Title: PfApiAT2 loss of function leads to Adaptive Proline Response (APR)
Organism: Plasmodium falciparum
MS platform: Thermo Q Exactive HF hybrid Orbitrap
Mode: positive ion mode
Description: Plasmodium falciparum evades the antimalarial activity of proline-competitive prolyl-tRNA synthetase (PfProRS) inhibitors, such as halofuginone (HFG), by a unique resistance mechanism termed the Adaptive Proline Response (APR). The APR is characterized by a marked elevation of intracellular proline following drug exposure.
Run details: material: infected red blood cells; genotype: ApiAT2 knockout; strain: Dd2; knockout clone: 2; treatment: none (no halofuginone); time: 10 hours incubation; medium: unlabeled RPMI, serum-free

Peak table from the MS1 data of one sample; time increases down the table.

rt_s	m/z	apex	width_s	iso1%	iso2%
860	759.646	2.4e5	2	-	-
860	794.417	2.4e5	2	-	-
861	793.997	3.2e5	2	-	-
861	186.229	2.6e5	7	-	-
861	689.498	3.1e5	1	-	-
861	721.238	6.9e5	2	-	-
861	758.147	2.7e5	7	-	-
861	760.147	2.4e5	2	-	-
862	722.095	3.5e5	2	-	-
862	720.333	2.5e5	3	-	-
862	141.958	1.1e6	29	-	-
862	798.103	4.5e5	2	-	-
862	798.210	3.1e5	3	-	-
862	761.045	2.7e5	2	-	-
862	755.146	3.6e5	2	27	-
862	722.569	2.8e5	2	-	-
862	796.420	2.7e5	1	-	-
864	796.945	8.4e5	2	14	-
864	798.315	4.3e5	3	-	-
864	758.448	4.1e5	5	-	-
864	758.498	3.4e5	1	-	-
864	798.577	3.2e5	3	-	-
864	754.396	2.5e5	3	-	-
864	797.420	4.7e5	1	-	-
864	721.525	3.6e5	2	-	-
864	796.842	3.6e5	5	-	-
864	760.097	3.5e5	2	-	-
864	688.590	4.5e5	2	-	-
865	722.380	3.7e5	3	-	-
865	214.081	3.4e5	11	-	-
865	215.088	2.7e5	4	-	-
865	757.498	5.1e5	1	-	-
865	722.333	2.9e5	5	-	-
866	758.251	2.8e5	2	-	-
866	798.367	2.9e5	5	-	-
866	758.201	3.1e5	1	57	-
866	798.210	2.8e5	2	-	-
866	186.213	3.7e5	7	-	-
866	721.620	2.5e5	3	-	-
867	757.149	8.2e5	2	-	-
